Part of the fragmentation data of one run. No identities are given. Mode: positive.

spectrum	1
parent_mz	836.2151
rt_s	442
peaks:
184.073 61;
223.061 24;
281.049 35;
343.017 25;
355.067 100;
356.071 59;
357.068 99;
371.100 112;
372.100 66;
373.096 69;
429.084 42;
431.090 36;
445.120 50;
447.116 59;
631.553 34;
652.593 24;
653.546 122;
776.593 23;
777.533 153;
833.643 33;
834.652 34;
836.212 1000
$$$$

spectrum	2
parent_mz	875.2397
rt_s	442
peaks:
59.063 57;
124.999 22;
184.073 373;
185.076 30;
186.073 13;
788.598 60;
788.625 53;
815.138 16;
816.626 252;
816.673 16;
817.616 69;
817.666 53;
845.085 22;
875.245 1000
$$$$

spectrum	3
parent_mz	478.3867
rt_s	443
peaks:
88.079 29;
88.114 1000;
337.272 112;
461.310 109;
478.382 539
$$$$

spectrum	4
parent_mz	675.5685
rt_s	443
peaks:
59.064 178;
184.076 18;
675.567 1000
$$$$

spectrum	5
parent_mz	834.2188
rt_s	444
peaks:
184.075 46;
207.031 17;
223.067 47;
267.000 24;
281.052 62;
341.019 27;
355.072 208;
371.101 250;
429.086 96;
445.117 62;
445.137 37;
650.579 137;
650.611 18;
651.584 50;
774.556 38;
774.586 90;
775.564 54;
775.588 63;
775.659 59;
776.636 21;
797.655 24;
834.218 1000
$$$$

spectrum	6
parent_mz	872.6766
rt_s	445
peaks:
184.073 117;
813.565 12;
814.630 1000;
872.667 498
$$$$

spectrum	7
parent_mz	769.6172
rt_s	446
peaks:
184.073 300;
610.596 584;
628.516 666;
628.552 217;
628.592 1000;
628.616 259;
667.242 305;
710.491 236
$$$$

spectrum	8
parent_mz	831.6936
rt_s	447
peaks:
184.073 238;
773.649 353;
813.681 14;
831.692 1000
$$$$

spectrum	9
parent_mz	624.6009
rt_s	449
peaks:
59.065 81;
133.100 14;
236.233 10;
301.142 18;
326.281 15;
327.253 59;
338.294 12;
369.353 8;
456.199 9;
575.500 15;
589.472 10;
589.515 171;
589.585 25;
606.634 5;
607.462 15;
607.533 41;
607.575 10;
624.602 1000
$$$$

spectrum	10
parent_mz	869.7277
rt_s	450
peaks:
184.073 133;
301.143 18;
590.466 26;
590.498 16;
591.487 65;
686.553 14;
764.637 12;
784.569 13;
809.617 32;
809.677 32;
810.519 15;
810.582 77;
811.639 1000;
813.613 65;
822.653 12;
852.639 13
$$$$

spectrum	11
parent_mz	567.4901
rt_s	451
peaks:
236.242 197;
237.224 56;
241.108 43;
242.111 14;
285.246 46;
311.256 97;
311.274 16;
313.275 81;
339.289 17;
531.546 63;
549.454 143;
549.486 1000;
549.542 193;
549.568 221;
550.513 43
$$$$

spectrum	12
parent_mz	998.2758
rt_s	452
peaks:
221.078 27;
223.065 27;
266.995 41;
267.008 13;
281.052 45;
295.100 18;
324.994 19;
341.014 38;
341.028 10;
355.065 163;
371.085 46;
371.100 166;
429.087 167;
445.111 95;
445.130 52;
503.099 67;
686.451 7;
847.637 7;
940.684 24;
963.242 232;
998.284 1000
$$$$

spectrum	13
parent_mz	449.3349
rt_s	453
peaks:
59.063 399;
171.062 8;
410.309 59;
419.311 166;
449.334 1000
$$$$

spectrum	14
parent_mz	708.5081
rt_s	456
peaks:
383.136 10;
439.200 36;
495.263 143;
551.323 160;
575.506 7;
607.387 273;
663.450 529;
708.508 1000
$$$$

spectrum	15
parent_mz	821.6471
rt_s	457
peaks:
638.580 78;
761.417 125;
762.572 183;
762.657 7;
763.586 14;
813.686 17;
821.643 1000
$$$$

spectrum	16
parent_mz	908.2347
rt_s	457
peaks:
281.044 70;
355.071 52;
371.102 53;
429.072 172;
445.123 117;
849.657 766;
850.629 181;
850.677 121;
908.228 1000
$$$$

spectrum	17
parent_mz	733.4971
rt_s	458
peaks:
71.062 125;
184.073 29;
733.505 1000
$$$$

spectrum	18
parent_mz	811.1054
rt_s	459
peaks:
184.074 72;
587.595 34;
626.579 229;
627.586 681;
628.581 26;
750.561 29;
750.587 81;
750.613 29;
751.573 1000;
752.586 57
$$$$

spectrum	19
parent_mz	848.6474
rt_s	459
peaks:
184.073 125;
789.701 5;
790.633 118;
848.650 1000
$$$$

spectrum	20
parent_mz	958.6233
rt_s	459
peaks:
495.258 39;
551.326 20;
551.348 51;
607.378 91;
607.400 53;
607.432 32;
663.446 1000;
680.460 85;
680.482 222;
680.550 23;
813.667 50;
819.669 50;
900.656 59;
900.690 91
$$$$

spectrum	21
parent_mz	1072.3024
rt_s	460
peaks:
207.032 6;
221.084 11;
223.064 9;
267.000 18;
281.051 43;
295.104 6;
297.083 10;
341.017 51;
355.069 173;
371.102 158;
415.034 7;
429.088 119;
445.120 116;
503.103 66;
519.141 24;
577.121 14;
815.223 8;
1021.248 6;
1037.267 135;
1072.304 1000
$$$$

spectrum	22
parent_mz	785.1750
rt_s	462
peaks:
125.002 25;
184.075 1000;
186.073 30
$$$$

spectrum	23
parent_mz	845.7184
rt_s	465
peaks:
184.073 151;
769.657 11;
787.665 1000;
845.718 235
$$$$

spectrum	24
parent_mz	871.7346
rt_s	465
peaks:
184.073 131;
811.659 23;
812.563 20;
813.680 1000;
871.730 193
$$$$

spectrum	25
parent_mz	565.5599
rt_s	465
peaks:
59.065 16;
281.292 86;
282.277 219;
299.310 175;
309.330 79;
310.299 57;
310.317 156;
327.335 88;
426.308 27;
565.565 1000
$$$$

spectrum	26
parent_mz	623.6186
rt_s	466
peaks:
59.062 70;
59.069 211;
588.493 1000;
606.539 451
$$$$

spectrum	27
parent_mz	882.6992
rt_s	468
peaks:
184.073 112;
824.648 1000;
852.656 11;
882.697 366
$$$$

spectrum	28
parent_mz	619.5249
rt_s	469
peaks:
95.085 71;
337.280 17;
345.270 34;
363.291 35;
527.471 84;
601.490 131;
601.526 921;
619.533 1000
$$$$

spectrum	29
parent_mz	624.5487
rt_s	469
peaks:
263.232 16;
265.267 16;
325.262 70;
325.278 100;
325.305 24;
327.286 110;
337.270 78;
339.291 255;
589.518 1000;
607.385 33;
607.517 130;
607.547 37;
607.586 33;
624.556 515
$$$$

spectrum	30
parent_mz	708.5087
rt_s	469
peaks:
439.206 52;
495.263 106;
551.281 10;
551.325 258;
607.393 422;
663.457 743;
667.251 48;
708.507 1000
$$$$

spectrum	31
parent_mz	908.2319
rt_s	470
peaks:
207.032 9;
223.057 9;
223.069 9;
266.999 25;
281.051 46;
297.082 18;
299.066 13;
341.021 58;
355.069 171;
371.101 203;
415.028 17;
429.091 82;
445.121 123;
503.113 24;
519.130 29;
521.110 15;
801.167 13;
850.660 48;
908.234 1000
$$$$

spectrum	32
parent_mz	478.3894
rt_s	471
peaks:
88.085 52;
88.113 881;
443.338 44;
478.386 1000
$$$$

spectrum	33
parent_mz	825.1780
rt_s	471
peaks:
166.063 24;
184.072 489;
640.592 120;
641.589 952;
642.585 24;
652.570 24;
764.556 105;
765.587 1000;
765.636 118;
776.601 423;
811.658 54;
812.641 81;
812.696 54;
813.642 54;
813.680 284;
813.712 81;
814.653 149;
814.683 352;
814.729 54
$$$$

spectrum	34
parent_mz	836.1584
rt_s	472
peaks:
652.596 804;
653.590 103;
653.628 34;
776.589 1000;
777.591 230;
836.164 68
$$$$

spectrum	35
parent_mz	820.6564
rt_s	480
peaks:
184.072 32;
185.081 18;
547.402 55;
618.592 25;
618.625 33;
637.615 8;
679.612 26;
716.469 80;
762.600 41;
791.148 28;
803.547 61;
803.671 9;
818.026 14;
820.651 1000
$$$$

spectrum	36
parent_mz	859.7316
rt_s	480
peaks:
184.073 173;
699.487 17;
758.556 49;
799.533 18;
799.627 23;
801.680 1000;
801.722 120;
824.671 18;
842.609 19
$$$$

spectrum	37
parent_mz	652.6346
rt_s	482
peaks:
59.062 38;
263.238 35;
337.272 40;
353.271 57;
355.281 403;
379.285 312;
407.326 99;
435.323 58;
435.342 170;
463.379 46;
519.424 29;
547.473 88;
575.496 149;
575.518 52;
594.570 35;
599.581 35;
603.532 35;
603.542 44;
617.555 252;
617.602 27;
635.534 27;
652.630 1000
$$$$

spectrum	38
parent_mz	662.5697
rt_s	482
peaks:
123.117 16;
171.115 19;
265.247 27;
269.221 35;
271.244 27;
285.281 16;
287.237 91;
289.254 95;
313.283 38;
337.278 17;
339.290 261;
341.304 569;
361.272 124;
363.289 59;
495.239 16;
607.383 29;
627.458 18;
627.527 666;
644.576 24;
644.633 18;
645.540 404;
662.566 1000
$$$$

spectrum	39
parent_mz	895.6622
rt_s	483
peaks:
184.072 30;
301.138 185;
617.504 1000;
617.585 10;
778.609 32;
810.593 10;
810.663 15;
835.691 12;
837.647 27;
837.682 70
$$$$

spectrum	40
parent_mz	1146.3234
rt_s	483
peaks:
221.084 12;
223.066 6;
266.999 16;
281.050 41;
295.103 5;
297.082 10;
341.017 52;
355.069 167;
371.101 159;
415.035 8;
429.088 140;
445.118 119;
503.105 49;
519.138 22;
577.119 13;
593.156 6;
651.142 9;
873.210 6;
889.228 9;
1095.252 13;
1111.285 149;
1146.321 1000
$$$$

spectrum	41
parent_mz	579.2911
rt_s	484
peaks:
266.295 14;
300.191 11;
301.138 1000;
579.287 194
$$$$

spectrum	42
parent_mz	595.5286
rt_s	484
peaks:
59.061 14;
59.070 16;
88.113 17;
109.098 13;
236.237 58;
237.227 25;
237.243 25;
237.249 13;
247.240 26;
264.269 20;
313.275 206;
317.114 142;
339.280 75;
339.297 19;
560.549 19;
560.564 29;
577.512 1000;
577.576 258;
578.612 29
$$$$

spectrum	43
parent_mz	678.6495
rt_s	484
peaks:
59.063 83;
247.207 25;
262.256 24;
291.226 22;
370.358 41;
379.286 63;
381.301 101;
435.322 15;
489.375 16;
517.426 20;
580.526 19;
580.548 21;
601.504 25;
602.578 26;
602.606 13;
618.522 18;
620.601 18;
661.439 47;
661.473 27;
661.519 61;
661.567 14;
678.643 1000
$$$$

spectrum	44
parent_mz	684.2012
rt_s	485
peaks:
147.065 13;
207.030 22;
221.083 43;
266.998 20;
281.049 32;
295.101 14;
324.986 9;
341.016 177;
355.068 111;
400.987 16;
429.087 269;
474.998 5;
489.064 10;
682.015 7;
684.200 1000
$$$$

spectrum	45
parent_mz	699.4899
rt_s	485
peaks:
120.965 23;
295.203 8;
331.180 17;
370.364 35;
579.509 11;
579.531 201;
601.504 39;
601.532 56;
617.501 158;
617.526 68;
639.475 12;
664.573 12;
667.459 198;
667.493 344;
682.587 36;
699.497 1000
$$$$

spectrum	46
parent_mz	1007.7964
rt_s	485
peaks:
301.149 44;
413.264 1000;
413.276 229;
617.495 436;
617.520 999;
783.576 143;
825.689 110;
947.636 276
$$$$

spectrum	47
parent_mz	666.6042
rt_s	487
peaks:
311.285 19;
340.294 33;
366.309 41;
369.338 55;
371.311 14;
497.270 64;
498.263 24;
498.287 24;
551.510 34;
553.334 76;
554.323 59;
554.351 68;
590.590 39;
608.605 35;
610.419 80;
631.530 36;
631.559 198;
648.629 67;
649.385 18;
649.556 64;
649.596 18;
666.604 1000
$$$$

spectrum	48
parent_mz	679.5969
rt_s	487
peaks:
59.064 212;
369.358 8;
379.276 33;
380.287 28;
381.298 34;
382.310 25;
384.329 8;
490.389 19;
517.414 7;
518.440 10;
602.521 38;
603.593 23;
607.387 18;
644.521 26;
662.471 6;
662.568 15;
663.444 29;
663.469 15;
677.410 23;
679.590 1000
$$$$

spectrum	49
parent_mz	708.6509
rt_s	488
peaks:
88.112 24;
280.257 39;
429.228 24;
430.252 36;
439.188 37;
439.203 37;
495.259 300;
495.284 32;
551.327 223;
551.349 27;
604.513 57;
607.382 330;
607.409 150;
663.449 1000;
691.452 46;
691.640 31;
708.646 85
$$$$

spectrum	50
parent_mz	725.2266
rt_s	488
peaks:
59.062 576;
335.121 144;
643.528 1000;
665.451 305
$$$$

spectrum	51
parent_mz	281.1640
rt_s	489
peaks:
65.040 17;
94.038 39;
121.028 58;
122.027 46;
149.023 550;
150.026 915;
151.028 1000;
205.083 28;
206.091 130;
207.095 260;
281.165 337
$$$$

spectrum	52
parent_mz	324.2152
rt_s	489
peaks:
149.027 794;
205.079 173;
205.089 375;
279.158 1000;
282.185 68;
289.196 205;
307.268 212;
324.211 352
$$$$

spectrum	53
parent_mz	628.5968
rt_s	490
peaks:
252.263 12;
262.244 86;
262.266 37;
264.270 298;
280.281 26;
299.275 13;
328.286 41;
339.306 28;
340.284 56;
341.296 14;
411.347 159;
439.366 72;
439.385 64;
555.319 72;
591.507 19;
593.547 360;
610.594 75;
611.351 104;
611.375 132;
611.493 57;
611.549 19;
628.600 1000
$$$$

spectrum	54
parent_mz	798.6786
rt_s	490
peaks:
250.249 40;
252.271 22;
264.268 179;
354.381 19;
588.610 15;
600.609 110;
602.617 44;
618.616 418;
636.619 65;
636.658 19;
780.662 1000;
798.674 506
$$$$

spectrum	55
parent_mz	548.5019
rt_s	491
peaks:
71.090 14;
107.048 155;
149.058 295;
163.111 29;
167.068 149;
205.123 34;
219.171 17;
253.288 13;
419.352 892;
475.410 1000;
492.406 19;
531.476 179;
548.500 880
$$$$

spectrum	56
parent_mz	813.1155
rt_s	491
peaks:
184.060 177;
184.070 1000;
185.071 356;
632.640 658;
809.649 743
$$$$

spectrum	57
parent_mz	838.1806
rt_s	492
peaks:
614.613 17;
654.611 732;
655.613 143;
778.607 1000;
779.605 342;
835.982 15;
838.178 100
$$$$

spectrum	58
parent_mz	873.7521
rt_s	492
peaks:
184.073 130;
815.697 1000;
873.746 214
$$$$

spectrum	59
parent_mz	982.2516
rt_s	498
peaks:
223.060 9;
266.998 16;
281.051 35;
297.079 13;
341.016 45;
355.068 127;
371.100 144;
429.087 73;
445.120 90;
503.102 18;
519.136 18;
521.111 5;
982.252 1000
$$$$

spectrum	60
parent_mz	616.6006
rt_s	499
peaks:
250.249 25;
262.250 259;
280.258 30;
313.260 6;
314.265 11;
329.292 10;
581.371 17;
581.530 38;
581.549 36;
586.595 26;
598.599 127;
616.598 1000
$$$$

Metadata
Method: positive mode QTOF
Run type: pooled QC
Dataset: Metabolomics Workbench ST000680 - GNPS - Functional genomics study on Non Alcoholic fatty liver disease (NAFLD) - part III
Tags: Metabolomics Workbench, ST000680, MS analysis
MassIVE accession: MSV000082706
